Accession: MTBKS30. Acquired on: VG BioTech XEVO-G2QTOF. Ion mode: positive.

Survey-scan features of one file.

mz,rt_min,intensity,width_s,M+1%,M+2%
197.118,3.53,6.5e2,3,-,-
215.074,3.53,3.1e2,3,-,-
750.321,3.54,6.4e2,3,-,-
751.336,3.54,3.3e2,3,-,-
293.100,3.54,1.9e2,2,-,-
147.078,3.54,1.4e2,3,-,-
509.122,3.55,5.4e2,4,-,-
490.118,3.55,3.3e2,4,41,-
186.955,3.55,2.7e2,8,-,-
171.996,3.55,2.0e2,5,-,-
627.300,3.55,1.7e2,4,-,-
216.120,3.56,3.8e2,3,-,-
164.040,3.56,2.9e2,4,-,-
112.019,3.56,2.2e2,3,-,-
515.116,3.56,1.9e2,8,-,-
147.118,3.56,1.4e2,5,-,-
169.975,3.57,2.4e2,9,-,-
594.155,3.57,2.2e2,7,-,-
141.957,3.57,2.1e2,8,-,-
490.107,3.57,1.7e2,8,-,-
193.120,3.57,1.6e2,4,-,-
491.200,3.57,1.6e2,6,-,-
149.930,3.57,1.5e2,6,-,-
139.037,3.57,1.4e2,4,-,-
181.046,3.58,3.7e2,4,-,-
469.129,3.58,2.9e2,5,-,-
130.050,3.58,1.6e2,4,-,-
492.206,3.59,5.9e2,5,36,-
234.022,3.59,3.4e2,3,-,-
169.085,3.59,3.0e2,5,-,-
121.028,3.59,2.6e2,3,-,-
131.087,3.60,2.9e2,5,-,-
191.106,3.61,6.1e2,4,-,-
513.139,3.61,4.8e2,3,42,-
131.084,3.61,3.2e2,7,-,-
469.152,3.61,1.6e2,6,-,-
130.966,3.64,3.5e2,29,-,-
145.103,3.64,1.5e2,5,-,-
149.096,3.64,1.4e2,6,-,-
163.112,3.65,4.8e2,4,-,-
110.020,3.65,4.2e2,5,-,-
141.093,3.65,3.7e2,5,-,-
343.083,3.65,2.9e2,4,-,-
154.990,3.65,1.7e2,7,-,-
217.158,3.65,1.7e2,15,-,-
474.169,3.65,1.5e2,3,-,-
963.245,3.65,1.4e2,5,-,-
356.195,3.65,1.3e2,4,-,-
688.263,3.66,8.0e2,4,-,-
157.999,3.66,3.4e2,4,-,-
128.949,3.66,3.0e2,12,-,-
455.207,3.66,2.8e2,2,-,-
744.233,3.66,2.6e2,2,-,-
278.104,3.66,1.4e2,7,-,-
707.272,3.66,6.4e2,3,22,-
195.065,3.66,2.8e2,4,-,-
171.991,3.66,1.6e2,8,-,-
526.205,3.67,2.8e2,5,-,-
293.099,3.67,2.0e2,5,-,-
186.959,3.67,1.9e2,6,-,-
169.976,3.67,1.8e2,6,-,-
159.115,3.67,1.7e2,3,-,-
328.118,3.67,1.4e2,7,-,-
224.166,3.67,6.3e2,2,-,-
205.090,3.67,3.7e2,3,-,-
130.963,3.67,2.5e2,4,-,-
130.050,3.67,1.5e2,3,-,-
734.318,3.68,5.6e2,3,-,-
111.020,3.68,4.4e2,6,-,-
369.117,3.68,3.7e2,4,-,-
186.953,3.68,2.7e2,3,-,-
130.007,3.68,2.0e2,4,-,-
515.255,3.69,2.8e2,3,-,-
345.135,3.69,2.8e2,3,-,-
128.951,3.69,2.4e2,3,-,-
159.045,3.69,2.0e2,4,-,-
128.106,3.69,1.9e2,6,-,-
221.188,3.69,1.4e2,3,-,-
477.301,3.70,5.7e2,4,-,-
105.069,3.70,4.2e2,6,-,-
482.261,3.70,3.2e2,4,-,-
931.482,3.70,2.6e2,4,-,-
459.296,3.70,2.6e2,3,-,-
503.174,3.70,2.2e2,3,-,-
503.196,3.70,1.7e2,4,-,-
448.226,3.70,1.4e2,2,-,-
285.132,3.71,7.2e2,4,-,-
135.116,3.71,6.2e2,3,-,-
477.310,3.71,6.2e2,8,-,-
439.155,3.71,4.2e2,4,-,-
172.095,3.71,3.5e2,3,-,-
549.213,3.71,3.0e2,3,-,-
510.296,3.71,2.3e2,2,-,-
571.369,3.71,2.2e2,3,-,-
153.126,3.71,2.2e2,5,-,-
460.214,3.72,4.8e2,3,-,-
886.262,3.72,2.5e2,2,-,-
441.137,3.72,2.4e2,3,-,-
218.102,3.72,1.4e2,4,-,-
595.200,3.74,2.8e2,6,-,-
544.220,3.74,2.6e2,12,-,-
707.181,3.74,2.0e2,9,-,-
515.123,3.74,1.6e2,10,-,-
177.093,3.75,4.3e2,5,-,-
288.159,3.75,4.1e2,6,-,-
117.071,3.75,3.3e2,6,-,-
887.334,3.75,2.4e2,7,-,-
933.271,3.75,1.9e2,8,-,-
223.098,3.79,8.0e2,6,-,-
195.101,3.79,7.7e2,6,-,-
438.232,3.79,5.7e2,6,-,-
205.086,3.79,4.9e2,8,-,-
193.049,3.79,4.8e2,6,-,-
887.360,3.79,3.1e2,8,-,-
69.035,3.79,2.6e2,5,-,-
355.100,3.79,2.5e2,10,-,-
155.109,3.79,1.7e2,14,-,-
465.250,3.79,1.5e2,6,-,-
339.106,3.81,8.1e2,6,-,-
427.134,3.81,7.7e2,7,-,-
381.228,3.81,7.0e2,4,-,-
217.071,3.81,6.3e2,6,-,-
503.088,3.81,4.5e2,6,-,-
227.126,3.81,3.4e2,8,-,-
165.054,3.81,2.6e2,6,-,-
309.011,3.81,2.3e2,7,-,-
203.179,3.82,4.0e2,8,-,-
167.104,3.84,6.0e2,9,-,-
195.063,3.84,2.7e2,12,-,-
121.102,3.84,2.3e2,3,-,-
181.122,3.84,1.8e2,12,-,-
195.066,3.85,3.9e2,13,-,-
606.273,3.87,6.8e2,9,-,-
624.281,3.87,5.9e2,6,-,-
167.108,3.87,4.4e2,10,-,-
130.051,3.87,2.1e2,10,-,-
197.120,3.87,2.0e2,16,-,-
235.174,3.87,2.0e2,11,-,-
541.212,3.87,1.8e2,13,-,-
207.099,3.88,6.1e2,11,-,-
625.291,3.88,5.6e2,6,-,-
606.259,3.88,5.5e2,5,-,-
606.284,3.88,5.5e2,7,-,-
219.086,3.88,3.4e2,7,-,-
237.186,3.88,2.0e2,11,-,-
163.110,3.88,1.9e2,12,-,-
179.106,3.88,1.8e2,11,-,-
467.229,3.91,6.7e2,9,-,-
422.200,3.91,6.1e2,6,-,-
413.213,3.91,5.9e2,5,-,-
468.226,3.91,2.7e2,8,-,-
626.308,3.91,2.3e2,9,-,-
485.252,3.91,1.8e2,6,-,-
448.108,3.93,7.7e2,5,-,-
327.094,3.93,7.2e2,4,-,-
626.298,3.93,6.1e2,6,-,-
608.282,3.93,6.0e2,12,40,-
827.334,3.93,5.0e2,5,-,-
133.052,3.93,4.2e2,5,-,-
476.204,3.93,3.8e2,6,-,-
307.011,3.93,2.6e2,7,-,-
215.134,3.93,1.7e2,9,-,-
448.097,3.95,5.2e2,7,-,-
590.279,3.95,1.7e2,4,-,-
599.213,3.97,3.0e2,4,-,-
500.267,3.97,2.9e2,8,-,-
130.007,3.97,2.4e2,12,-,-
186.952,3.97,1.8e2,10,-,-
154.987,3.97,1.6e2,9,-,-
255.197,3.97,1.6e2,3,-,-
500.283,3.98,2.8e2,9,-,-
467.211,3.98,2.6e2,3,-,-
514.152,3.98,2.0e2,3,-,-
503.197,3.98,1.5e2,9,-,-
274.105,3.98,3.1e2,5,-,-
139.074,3.98,2.3e2,11,-,-
625.364,3.99,3.1e2,10,-,-
503.180,3.99,2.7e2,2,-,-
251.164,3.99,1.9e2,19,-,-
498.255,3.99,1.8e2,7,-,-
425.307,3.99,1.7e2,2,-,-
518.115,3.99,1.7e2,2,-,-
159.117,3.99,1.6e2,4,-,-
234.075,4.00,2.7e2,3,-,-
578.199,4.00,2.6e2,2,-,-
227.130,4.00,2.3e2,8,-,-
285.129,4.00,2.0e2,4,-,-
188.069,4.00,1.9e2,2,-,-
209.118,4.01,5.6e2,1,-,-
169.086,4.01,5.0e2,5,-,-
158.002,4.01,4.1e2,5,-,-
135.080,4.01,3.7e2,8,-,-
569.242,4.01,2.7e2,4,-,-
157.086,4.01,2.0e2,2,-,-
317.070,4.01,1.8e2,5,-,-
155.106,4.01,1.5e2,9,-,-
102.014,4.01,1.4e2,5,-,-
301.108,4.01,4.3e2,4,-,-
321.148,4.01,3.4e2,6,-,-
217.157,4.01,3.1e2,6,-,-
441.297,4.02,4.6e2,3,-,-
330.133,4.02,1.7e2,9,-,-
225.144,4.02,1.6e2,4,-,-
112.018,4.05,2.2e2,4,-,-
701.139,4.05,1.5e2,3,-,-
163.039,4.05,4.7e2,13,-,-
339.107,4.05,4.0e2,7,-,-
130.967,4.05,3.2e2,5,-,-
611.153,4.05,3.0e2,1,-,-
810.346,4.05,2.8e2,7,-,-
376.223,4.05,2.8e2,2,-,-
182.986,4.05,2.6e2,4,-,-
812.359,4.05,2.5e2,3,-,-
128.951,4.05,2.3e2,12,-,-
423.281,4.05,2.2e2,5,-,-
116.071,4.05,2.0e2,4,-,-
801.436,4.05,1.8e2,3,-,-
492.186,4.05,1.6e2,3,-,-
178.056,4.05,1.4e2,4,-,-
158.961,4.05,7.7e2,26,-,-
501.286,4.05,2.4e2,1,-,-
195.064,4.05,2.0e2,5,-,-
375.181,4.06,8.0e2,7,-,-
182.189,4.06,5.8e2,4,-,-
541.206,4.06,4.8e2,9,-,-
314.132,4.06,2.5e2,3,-,-
169.973,4.06,1.5e2,5,-,-
492.206,4.06,1.4e2,3,-,-
752.335,4.06,6.7e2,3,58,-
147.046,4.06,1.8e2,6,-,-
207.102,4.06,1.7e2,5,-,-
706.259,4.06,1.5e2,7,-,-
251.175,4.07,5.9e2,5,-,-
231.050,4.07,3.7e2,6,-,-
431.200,4.07,2.8e2,5,-,-
325.100,4.07,1.9e2,8,-,-
565.214,4.07,1.5e2,4,-,-
133.102,4.07,1.5e2,12,-,-
971.468,4.09,6.4e2,5,-,-
824.365,4.09,3.1e2,4,-,-
269.186,4.09,2.5e2,4,-,-
427.310,4.09,2.2e2,6,-,-
285.186,4.09,1.7e2,5,-,-
135.116,4.09,1.6e2,8,-,-
123.117,4.11,6.5e2,5,-,-
314.141,4.11,5.6e2,7,-,-
754.329,4.11,4.1e2,6,-,-
597.184,4.11,3.7e2,5,-,-
449.225,4.11,2.8e2,9,-,-
451.114,4.11,1.3e2,4,-,-
111.080,4.13,1.5e2,8,-,-
624.283,4.15,5.7e2,8,-,-
237.184,4.15,5.0e2,16,-,-
358.204,4.15,4.8e2,11,-,-
609.288,4.15,4.5e2,7,-,-
202.165,4.15,2.9e2,6,-,-
755.350,4.15,1.7e2,7,-,-
219.176,4.16,7.9e2,10,-,-
624.278,4.16,7.7e2,9,-,-
175.147,4.16,5.0e2,7,-,-
169.978,4.16,2.6e2,7,-,-
112.018,4.16,2.3e2,5,-,-
592.299,4.16,2.0e2,7,-,-
167.106,4.16,1.8e2,8,-,-
147.115,4.16,1.8e2,11,-,-
197.117,4.16,1.7e2,9,-,-
487.265,4.16,1.6e2,11,-,-
295.098,4.16,1.3e2,8,-,-
606.276,4.19,7.9e2,7,-,-
598.185,4.19,4.7e2,6,-,-
565.223,4.19,2.3e2,14,-,-
826.346,4.19,1.7e2,9,-,-
340.195,4.19,1.3e2,11,-,-
666.403,4.20,5.8e2,3,-,-
506.202,4.20,4.8e2,3,-,-
565.199,4.20,4.7e2,6,-,-
205.090,4.20,3.1e2,4,-,-
607.267,4.20,2.6e2,11,-,-
638.376,4.21,5.8e2,3,-,-
563.195,4.21,5.6e2,5,-,-
177.057,4.22,4.1e2,5,-,-
235.176,4.22,2.2e2,9,-,-
440.241,4.22,2.0e2,7,-,-
217.155,4.22,1.4e2,8,-,-
127.038,4.24,8.1e2,4,-,-
97.027,4.24,4.2e2,4,-,-
419.183,4.24,3.7e2,4,-,-
437.155,4.24,3.6e2,4,-,-
1004.500,4.24,3.3e2,5,-,-
440.255,4.24,3.0e2,4,-,-
218.080,4.24,2.8e2,4,-,-
421.164,4.24,2.7e2,6,-,-
559.218,4.24,2.0e2,7,-,-
672.252,4.24,1.6e2,7,-,-
551.184,4.24,1.6e2,8,-,-
441.299,4.26,6.7e2,7,-,-
423.285,4.26,5.0e2,10,-,-
622.269,4.26,4.7e2,4,-,-
97.030,4.26,3.5e2,6,-,-
654.246,4.26,3.4e2,7,-,-
599.214,4.26,2.1e2,5,-,-
85.030,4.26,1.8e2,12,-,-
109.102,4.26,1.7e2,16,-,-
125.097,4.26,1.6e2,9,-,-
603.355,4.27,6.2e2,5,29,-
139.075,4.27,4.7e2,5,-,-
167.069,4.27,4.3e2,7,-,-
521.367,4.27,3.3e2,8,-,-
599.197,4.27,2.4e2,4,-,-
574.287,4.27,1.6e2,4,-,-
783.412,4.27,1.3e2,4,-,-
584.219,4.28,6.4e2,5,-,-
197.117,4.28,2.8e2,3,-,-
449.235,4.28,1.6e2,8,-,-
547.195,4.28,1.4e2,8,-,-
130.007,4.28,1.3e2,10,-,-
254.157,4.31,6.9e2,5,-,-
485.248,4.31,4.5e2,6,29,-
799.403,4.31,3.0e2,3,-,-
406.209,4.31,2.7e2,5,-,-
621.349,4.32,7.5e2,3,-,-
235.170,4.32,6.1e2,5,-,-
457.285,4.32,5.7e2,6,-,-
467.220,4.32,3.4e2,3,-,-
844.307,4.32,2.0e2,3,-,-
581.210,4.32,2.0e2,10,-,-
457.306,4.32,1.9e2,5,-,-
439.282,4.33,5.5e2,8,-,-
565.214,4.33,4.2e2,6,-,-
467.233,4.33,3.6e2,11,-,-
236.141,4.33,3.0e2,4,-,-
611.301,4.33,2.2e2,5,-,-
311.231,4.33,2.1e2,7,-,-
591.396,4.33,1.7e2,6,-,-
459.309,4.33,1.7e2,5,-,-
521.168,4.33,1.5e2,4,-,-
466.181,4.34,5.1e2,5,-,-
1019.510,4.34,3.3e2,4,-,-
395.330,4.34,1.6e2,8,-,-
339.107,4.34,1.6e2,8,-,-
458.295,4.34,1.4e2,7,-,-
311.240,4.34,7.4e2,3,-,-
621.355,4.34,6.4e2,3,-,-
436.216,4.34,4.9e2,2,-,-
135.117,4.34,3.5e2,8,-,-
231.048,4.34,3.4e2,4,-,-
485.254,4.34,3.0e2,11,-,-
151.075,4.34,2.6e2,3,-,-
531.207,4.34,1.7e2,5,-,-
381.130,4.34,1.5e2,8,-,-
421.233,4.34,1.5e2,5,-,-
659.380,4.35,5.1e2,4,-,-
233.155,4.35,3.3e2,3,-,-
329.247,4.35,3.0e2,5,-,-
595.312,4.35,2.8e2,4,-,-
123.079,4.35,2.2e2,8,-,-
107.085,4.35,2.0e2,5,-,-
568.248,4.35,2.0e2,5,-,-
429.338,4.35,1.5e2,5,-,-
857.439,4.35,1.5e2,2,-,-
161.132,4.35,1.3e2,22,-,-
187.096,4.37,7.7e2,4,-,-
470.257,4.37,5.6e2,5,44,-
549.210,4.37,4.4e2,5,-,-
425.166,4.37,4.3e2,5,-,-
451.242,4.37,4.1e2,6,31,-
677.395,4.37,4.0e2,6,-,-
191.138,4.37,3.6e2,3,-,-
441.284,4.37,2.6e2,5,-,-
422.205,4.37,2.5e2,4,-,-
301.176,4.37,2.4e2,4,-,-
839.429,4.37,2.4e2,3,-,-
330.135,4.38,5.8e2,5,-,-
449.108,4.38,4.9e2,5,-,-
213.075,4.38,4.6e2,3,-,-
191.145,4.38,4.5e2,4,-,-
111.021,4.38,3.5e2,4,-,-
527.210,4.38,3.1e2,4,-,-
601.234,4.38,2.7e2,4,-,-
133.101,4.38,2.5e2,6,-,-
453.265,4.38,1.8e2,8,-,-
427.317,4.38,1.6e2,8,-,-
375.303,4.38,1.4e2,6,-,-
641.197,4.38,1.4e2,4,-,-
195.066,4.39,3.9e2,5,-,-
345.241,4.39,2.0e2,5,-,-
421.267,4.41,2.0e2,4,-,-
437.261,4.41,5.1e2,4,-,-
127.041,4.41,2.9e2,6,-,-
455.253,4.41,2.7e2,5,-,-
887.410,4.41,1.6e2,4,-,-
130.050,4.41,1.4e2,18,-,-
590.285,4.42,3.0e2,7,54,-
737.322,4.42,3.0e2,2,-,-
609.299,4.42,2.7e2,5,-,-
203.176,4.42,2.6e2,4,-,-
471.270,4.42,2.6e2,4,-,-
141.088,4.42,2.4e2,3,-,-
327.228,4.42,2.3e2,4,-,-
652.244,4.42,2.3e2,2,-,-
